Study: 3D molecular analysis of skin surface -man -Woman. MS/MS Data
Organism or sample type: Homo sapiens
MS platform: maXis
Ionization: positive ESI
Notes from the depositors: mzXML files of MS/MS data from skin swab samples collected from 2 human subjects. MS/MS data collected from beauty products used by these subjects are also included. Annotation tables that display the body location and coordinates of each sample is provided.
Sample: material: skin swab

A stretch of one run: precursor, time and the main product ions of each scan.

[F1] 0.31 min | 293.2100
78.011,"11"
142.126,"15"
156.077,"14"
160.133,"100"
161.015,"7"
161.144,"28"
162.151,"5"
170.927,"13"
206.976,"24"
212.916,"19"
214.962,"9"
235.054,"14"
258.064,"18"
273.219,"10"
274.221,"20"
275.232,"17"

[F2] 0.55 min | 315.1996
99.949,"71"
131.003,"72"
132.010,"51"
142.981,"65"
145.075,"100"
197.113,"63"
207.130,"18"
214.921,"49"
223.961,"71"
227.267,"26"
239.043,"48"
242.988,"60"
250.950,"71"
255.239,"52"
256.261,"35"
257.051,"58"
270.704,"9"
274.107,"43"
282.275,"55"
287.893,"52"
291.901,"57"
295.099,"65"
297.874,"43"
313.160,"17"

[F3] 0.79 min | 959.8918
162.051,"66"
366.363,"92"
396.429,"13"
418.373,"13"
424.973,"13"
481.764,"13"
513.888,"74"
542.877,"38"
567.719,"45"
574.710,"100"
604.981,"98"
624.251,"13"
705.083,"72"
718.578,"13"
723.612,"74"
746.079,"13"
746.324,"66"
791.131,"13"
810.854,"77"
815.376,"53"
827.209,"66"
850.041,"43"
911.775,"68"
914.595,"13"
916.679,"49"
919.808,"79"
943.955,"55"
943.997,"38"
955.010,"92"
955.810,"66"
957.047,"47"
957.989,"79"

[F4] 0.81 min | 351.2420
160.135,"100"
212.898,"42"
249.917,"79"
255.984,"95"
268.154,"26"
274.918,"74"
282.991,"51"
286.288,"44"
289.888,"77"
290.051,"33"
292.884,"14"
293.188,"72"
351.242,"93"

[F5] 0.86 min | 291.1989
98.060,"8"
123.144,"20"
131.005,"23"
140.111,"26"
142.129,"35"
144.116,"29"
146.117,"32"
146.185,"5"
158.119,"27"
160.006,"31"
160.134,"100"
162.868,"9"
162.972,"23"
175.002,"28"
200.934,"20"
206.029,"21"
269.158,"22"
271.258,"19"
273.223,"32"
288.173,"10"

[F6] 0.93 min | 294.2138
97.077,"20"
98.101,"22"
102.092,"18"
110.084,"24"
113.887,"27"
114.853,"12"
121.114,"20"
127.104,"18"
142.125,"44"
143.128,"22"
147.117,"23"
147.958,"12"
148.809,"13"
160.134,"100"
161.141,"20"
161.859,"19"
177.050,"16"
207.064,"28"
237.007,"15"
246.147,"18"
248.942,"20"
250.975,"24"
251.975,"22"
257.294,"30"
270.884,"24"
274.216,"22"
275.208,"11"
277.179,"20"
282.071,"11"
287.818,"27"

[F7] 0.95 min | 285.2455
95.095,"71"
107.090,"67"
111.078,"59"
117.097,"56"
117.886,"58"
125.864,"27"
131.108,"73"
135.123,"71"
139.115,"61"
149.135,"62"
157.125,"50"
177.164,"45"
181.157,"47"
189.024,"9"
189.163,"45"
191.179,"79"
194.001,"76"
197.018,"62"
198.129,"42"
201.182,"58"
219.956,"89"
223.217,"47"
223.244,"53"
225.219,"58"
227.156,"89"
228.935,"29"
231.217,"71"
239.132,"47"
240.019,"29"
244.232,"61"
247.125,"68"
247.242,"100"
248.249,"65"

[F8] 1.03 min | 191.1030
105.955,"37"
113.974,"30"
130.942,"35"
134.945,"32"
144.001,"50"
146.982,"42"
149.974,"22"
155.813,"18"
167.977,"100"
172.131,"41"
173.974,"37"
176.987,"45"
191.103,"29"

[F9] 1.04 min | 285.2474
97.067,"63"
97.106,"63"
103.081,"90"
107.092,"53"
117.094,"70"
125.093,"65"
135.119,"28"
139.110,"86"
153.129,"81"
159.141,"72"
167.145,"51"
179.108,"95"
186.988,"70"
187.169,"91"
191.177,"79"
195.179,"60"
198.000,"16"
198.925,"54"
205.199,"70"
210.062,"70"
211.955,"82"
213.011,"79"
213.078,"77"
225.115,"54"
229.218,"84"
232.046,"68"
239.018,"60"
239.138,"95"
247.231,"58"
248.252,"100"
260.807,"63"
266.256,"88"
269.217,"88"
283.155,"67"

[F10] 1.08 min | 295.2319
108.085,"11"
125.062,"11"
142.123,"12"
150.052,"16"
160.138,"43"
160.160,"10"
161.145,"20"
162.138,"13"
199.886,"9"
212.779,"14"
238.898,"7"
239.240,"13"
242.879,"14"
251.237,"15"
257.250,"27"
267.232,"15"
272.922,"10"
277.219,"9"
293.132,"11"
293.243,"100"
293.337,"5"
293.702,"5"
295.228,"10"

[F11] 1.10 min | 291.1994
140.104,"23"
142.118,"12"
144.101,"20"
159.109,"21"
160.136,"100"
161.138,"30"
162.125,"7"
207.979,"24"
225.016,"20"
229.013,"24"
273.217,"20"

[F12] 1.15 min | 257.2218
103.064,"69"
103.078,"94"
135.059,"87"
139.110,"100"
174.994,"65"
211.923,"87"
215.957,"80"
219.207,"72"
221.929,"83"
223.113,"98"
239.150,"70"

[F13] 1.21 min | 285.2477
103.078,"56"
109.101,"64"
117.095,"60"
125.971,"45"
133.089,"59"
142.088,"49"
149.134,"61"
153.131,"61"
160.157,"69"
168.147,"60"
173.085,"51"
179.076,"67"
187.176,"53"
191.180,"52"
194.022,"65"
201.182,"100"
202.197,"99"
215.204,"41"
225.031,"67"
229.215,"57"
231.946,"52"
237.001,"61"
239.003,"40"
243.230,"67"
247.069,"52"
248.249,"52"
252.004,"36"
265.248,"47"
269.135,"48"
275.763,"36"
282.104,"44"
283.148,"37"
283.252,"57"

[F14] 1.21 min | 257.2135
103.082,"73"
134.966,"64"
140.892,"11"
142.090,"64"
151.156,"100"
154.044,"70"
175.146,"80"
182.891,"57"
182.972,"30"
195.001,"93"
195.093,"75"
195.124,"54"
203.129,"25"
216.136,"93"
237.225,"68"
238.145,"86"
238.219,"73"
239.145,"77"
246.934,"57"

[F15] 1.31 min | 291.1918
140.114,"27"
142.127,"39"
158.118,"18"
159.946,"28"
160.134,"100"
185.904,"12"
197.989,"16"
205.105,"16"
205.998,"16"
214.804,"15"
219.021,"25"
220.954,"23"
231.032,"15"
273.218,"18"

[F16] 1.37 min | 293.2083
116.964,"7"
140.107,"8"
141.119,"7"
142.129,"13"
151.117,"13"
153.038,"6"
159.895,"9"
160.137,"100"
160.203,"3"
162.970,"5"
188.996,"12"
199.052,"11"
232.963,"9"
235.005,"7"
241.969,"11"
247.194,"8"
273.218,"19"
275.222,"11"
291.215,"7"
293.208,"8"

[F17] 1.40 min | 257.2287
129.131,"73"
195.126,"50"
197.055,"66"
200.165,"75"
201.182,"66"
206.038,"66"
215.247,"75"
230.228,"67"
230.981,"100"
243.196,"72"
255.004,"53"

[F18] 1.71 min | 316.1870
138.140,"13"
223.042,"76"
251.978,"100"
279.231,"96"

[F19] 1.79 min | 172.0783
95.089,"90"
114.055,"78"
126.148,"63"
130.964,"88"
142.990,"75"
146.975,"71"
151.937,"67"
152.974,"86"
155.989,"90"
168.025,"100"
169.981,"59"

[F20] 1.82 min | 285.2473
95.095,"70"
99.085,"51"
121.110,"45"
125.099,"44"
132.019,"34"
135.114,"55"
145.122,"59"
149.139,"56"
153.115,"62"
154.113,"65"
159.089,"58"
159.139,"63"
163.000,"55"
163.153,"39"
174.994,"62"
175.028,"63"
181.165,"70"
195.961,"58"
197.191,"51"
201.908,"52"
213.002,"70"
213.226,"31"
215.206,"41"
220.933,"51"
223.212,"52"
241.953,"75"
243.227,"56"
244.728,"49"
244.961,"37"
247.243,"100"
255.971,"82"
268.264,"45"
283.158,"49"
283.258,"69"

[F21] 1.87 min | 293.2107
93.030,"5"
140.116,"18"
141.997,"8"
142.126,"8"
155.922,"8"
158.119,"11"
160.135,"100"
161.136,"5"
167.150,"8"
210.018,"6"
230.996,"6"
273.215,"8"
277.212,"5"
291.221,"8"

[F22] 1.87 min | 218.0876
128.988,"70"
130.994,"87"
172.120,"91"
174.994,"59"
193.004,"95"
194.943,"66"
201.230,"75"
203.069,"55"
207.137,"100"
214.950,"82"
216.194,"41"

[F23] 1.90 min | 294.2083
122.992,"56"
128.109,"36"
142.128,"51"
160.136,"100"
187.029,"42"
187.903,"43"
189.026,"42"
219.177,"45"
228.905,"62"
235.130,"35"
235.170,"35"
257.251,"45"
259.953,"49"
292.237,"38"

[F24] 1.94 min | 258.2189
117.949,"45"
118.934,"77"
166.977,"96"
198.103,"72"
217.968,"94"
221.034,"81"
238.941,"98"
243.130,"100"
251.299,"13"

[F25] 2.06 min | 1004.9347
311.788,"29"
328.950,"20"
357.407,"17"
386.856,"26"
463.376,"11"
480.917,"8"
511.108,"22"
524.958,"3"
572.099,"23"
572.689,"14"
614.805,"19"
635.036,"6"
651.032,"21"
658.875,"25"
664.983,"33"
721.895,"3"
765.269,"18"
789.755,"11"
814.314,"20"
840.333,"22"
858.673,"7"
868.896,"15"
881.364,"14"
885.297,"6"
904.770,"22"
909.601,"18"
922.236,"19"
943.989,"100"
944.854,"13"
945.000,"42"
946.010,"21"
946.671,"7"
949.797,"5"
956.764,"9"
964.925,"9"
988.726,"19"

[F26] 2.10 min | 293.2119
81.949,"7"
98.064,"16"
140.916,"11"
142.123,"10"
150.038,"15"
158.091,"12"
158.114,"11"
160.136,"100"
161.138,"11"
162.138,"21"
166.081,"11"
177.970,"10"
178.927,"10"
189.043,"8"
216.967,"7"
220.006,"10"
234.999,"11"
235.048,"14"
250.153,"13"
253.082,"7"
256.274,"4"
273.216,"31"
274.222,"6"

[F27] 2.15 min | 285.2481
101.064,"81"
103.080,"87"
109.108,"80"
109.978,"67"
111.117,"66"
113.970,"47"
114.061,"37"
114.076,"20"
124.084,"58"
145.124,"59"
149.001,"67"
149.139,"100"
153.137,"59"
159.144,"75"
166.988,"56"
178.161,"66"
187.168,"47"
191.196,"75"
195.171,"66"
196.151,"72"
199.012,"62"
211.996,"73"
215.113,"69"
247.096,"67"
265.258,"66"

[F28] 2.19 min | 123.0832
98.992,"48"
102.953,"8"
103.038,"60"
107.072,"100"
121.088,"48"

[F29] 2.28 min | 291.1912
116.112,"19"
134.971,"23"
144.097,"15"
160.137,"100"
161.138,"17"
186.219,"3"
227.960,"21"
272.143,"3"
272.869,"3"
273.218,"22"
280.842,"28"
289.211,"22"

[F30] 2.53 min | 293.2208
95.080,"12"
130.091,"13"
137.020,"12"
137.064,"12"
140.116,"29"
149.028,"6"
160.135,"100"
161.139,"32"
162.145,"13"
179.026,"16"
181.916,"17"
183.831,"24"
185.123,"13"
192.975,"21"
205.116,"12"
210.902,"12"
220.963,"7"
229.073,"16"
230.973,"19"
235.097,"9"
273.217,"47"
274.224,"18"
275.215,"12"
275.242,"18"
278.882,"17"
291.228,"14"

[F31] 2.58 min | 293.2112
124.115,"13"
130.978,"9"
137.132,"12"
140.112,"15"
142.121,"14"
151.073,"14"
155.086,"11"
157.042,"5"
158.124,"15"
160.135,"100"
161.142,"30"
164.988,"14"
175.038,"15"
179.028,"13"
192.128,"13"
207.027,"12"
220.957,"10"
234.036,"11"
250.987,"18"
251.088,"7"
252.971,"11"
271.947,"14"
273.222,"19"
274.220,"19"
291.194,"15"

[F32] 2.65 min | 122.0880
113.968,"75"
114.059,"30"
116.849,"98"
120.015,"65"
120.066,"100"

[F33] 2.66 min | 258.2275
133.091,"79"
140.121,"10"
158.978,"49"
164.158,"71"
184.993,"75"
193.116,"22"
200.058,"25"
203.847,"24"
220.996,"54"
223.048,"78"
225.252,"100"
226.077,"86"
237.216,"37"
237.943,"65"
239.930,"79"
256.194,"57"

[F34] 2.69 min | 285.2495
96.091,"72"
98.978,"60"
103.078,"51"
125.097,"40"
131.108,"47"
135.119,"51"
139.115,"44"
140.119,"45"
145.121,"51"
159.136,"47"
173.154,"50"
177.167,"41"
181.162,"66"
187.168,"53"
189.141,"15"
193.999,"56"
209.056,"39"
215.206,"57"
225.121,"78"
236.193,"65"
239.151,"64"
240.152,"45"
240.226,"31"
243.231,"100"
248.249,"39"
249.187,"15"
260.236,"7"
260.965,"53"
265.259,"41"
267.271,"44"
283.150,"57"
283.228,"46"

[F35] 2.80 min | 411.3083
126.134,"70"
165.042,"11"
191.183,"71"
218.945,"89"
227.930,"80"
234.981,"91"
242.876,"32"
274.958,"64"
292.775,"80"
321.040,"55"
333.957,"100"
334.994,"61"
338.958,"55"
351.241,"70"
352.215,"71"
352.951,"71"
354.298,"30"
366.074,"11"
370.266,"48"
387.259,"45"

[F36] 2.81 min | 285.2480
95.949,"75"
123.089,"81"
159.830,"76"
180.841,"46"
182.799,"64"
190.996,"70"
193.933,"68"
193.999,"58"
195.007,"66"
201.210,"68"
215.203,"68"
243.898,"56"
244.146,"100"
244.990,"70"
247.237,"73"
253.034,"58"
265.157,"75"
265.258,"59"
283.108,"75"
283.149,"78"
283.175,"66"

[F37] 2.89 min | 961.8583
82.071,"4"
107.965,"26"
277.952,"46"
348.060,"26"
504.954,"28"
506.530,"7"
530.838,"34"
543.591,"4"
572.794,"4"
573.828,"24"
606.754,"33"
631.705,"10"
663.623,"4"
683.028,"24"
702.411,"18"
703.867,"21"
779.126,"21"
845.047,"24"
849.983,"23"
868.907,"14"
871.778,"21"
876.420,"22"
889.019,"17"
896.958,"9"
904.387,"9"
934.672,"23"
948.239,"12"
950.968,"6"
957.952,"32"
959.962,"100"

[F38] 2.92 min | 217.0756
112.902,"55"
112.963,"58"
114.954,"61"
164.827,"100"
174.988,"81"
194.954,"89"
198.190,"81"
206.979,"78"
215.093,"59"
217.073,"58"

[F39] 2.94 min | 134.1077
98.101,"49"
113.968,"100"
115.109,"49"
118.057,"52"
119.052,"53"
132.074,"41"

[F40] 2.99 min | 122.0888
101.196,"100"
